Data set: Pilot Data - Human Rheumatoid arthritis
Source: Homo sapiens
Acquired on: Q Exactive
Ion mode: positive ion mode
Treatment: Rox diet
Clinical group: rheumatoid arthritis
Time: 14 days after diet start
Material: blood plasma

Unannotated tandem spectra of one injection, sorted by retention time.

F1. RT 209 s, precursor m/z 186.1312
abundant (> 25 %) at m/z 61.011, 79.021, 93.037, 95.016, 163.115.
less abundant (5–25 %) at m/z 60.092, 62.990, 75.026, 81.001, 84.960, 107.052, 145.104, 177.068.

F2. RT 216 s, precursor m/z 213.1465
abundant (> 25 %) at m/z 213.146.
less abundant (5–25 %) at m/z 84.960, 88.076, 102.971.
low abundance (≤ 5 %) at m/z 74.108, 84.956, 148.873, 170.888, 176.165.

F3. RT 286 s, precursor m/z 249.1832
abundant (> 25 %) at m/z 202.963, 249.183.
less abundant (5–25 %) at m/z 84.960, 173.029, 184.951, 226.955.
low abundance (≤ 5 %) at m/z 50.014.

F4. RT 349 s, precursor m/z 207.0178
abundant (> 25 %) at m/z 115.964, 133.975.
less abundant (5–25 %) at m/z 116.972, 156.991, 165.991, 184.002.
low abundance (≤ 5 %) at m/z 84.946, 125.972, 138.980, 142.974.

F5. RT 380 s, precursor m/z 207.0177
abundant (> 25 %) at m/z 115.964, 133.975.
less abundant (5–25 %) at m/z 156.991, 165.991, 184.002.
low abundance (≤ 5 %) at m/z 116.972, 138.980, 142.975.

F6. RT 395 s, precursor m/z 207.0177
abundant (> 25 %) at m/z 115.964, 133.975.
less abundant (5–25 %) at m/z 156.991, 165.991, 184.002.
low abundance (≤ 5 %) at m/z 74.937, 116.972, 138.980, 142.975.

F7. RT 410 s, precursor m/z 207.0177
abundant (> 25 %) at m/z 115.964, 133.975.
less abundant (5–25 %) at m/z 116.972, 156.991, 165.991, 184.002.
low abundance (≤ 5 %) at m/z 74.937, 84.946, 138.980, 142.975.

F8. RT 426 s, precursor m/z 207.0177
abundant (> 25 %) at m/z 115.964, 133.975.
less abundant (5–25 %) at m/z 116.972, 156.991, 165.991, 184.002.
low abundance (≤ 5 %) at m/z 138.980, 142.975, 207.017.

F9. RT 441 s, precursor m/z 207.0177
abundant (> 25 %) at m/z 115.964, 133.975.
less abundant (5–25 %) at m/z 156.991, 165.991, 184.002.
low abundance (≤ 5 %) at m/z 116.972, 138.980, 142.975, 165.114, 166.098.

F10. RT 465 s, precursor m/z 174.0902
abundant (> 25 %) at m/z 133.063, 174.090.
less abundant (5–25 %) at m/z 92.037, 132.055.
low abundance (≤ 5 %) at m/z 53.960, 111.056, 163.856.

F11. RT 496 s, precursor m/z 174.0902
abundant (> 25 %) at m/z 133.063, 174.090.
less abundant (5–25 %) at m/z 65.026, 92.037, 111.056.
low abundance (≤ 5 %) at m/z 61.033, 172.150.

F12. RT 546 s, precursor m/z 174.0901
abundant (> 25 %) at m/z 133.063, 174.090.
less abundant (5–25 %) at m/z 92.037.
low abundance (≤ 5 %) at m/z 132.055.

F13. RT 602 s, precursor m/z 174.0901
abundant (> 25 %) at m/z 133.064, 174.090.
less abundant (5–25 %) at m/z 92.037, 111.055.

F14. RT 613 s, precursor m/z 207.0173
abundant (> 25 %) at m/z 115.964, 133.975.
less abundant (5–25 %) at m/z 116.972, 156.991, 165.991, 184.002.
low abundance (≤ 5 %) at m/z 84.946, 124.087, 138.980, 142.975, 148.087, 165.113.
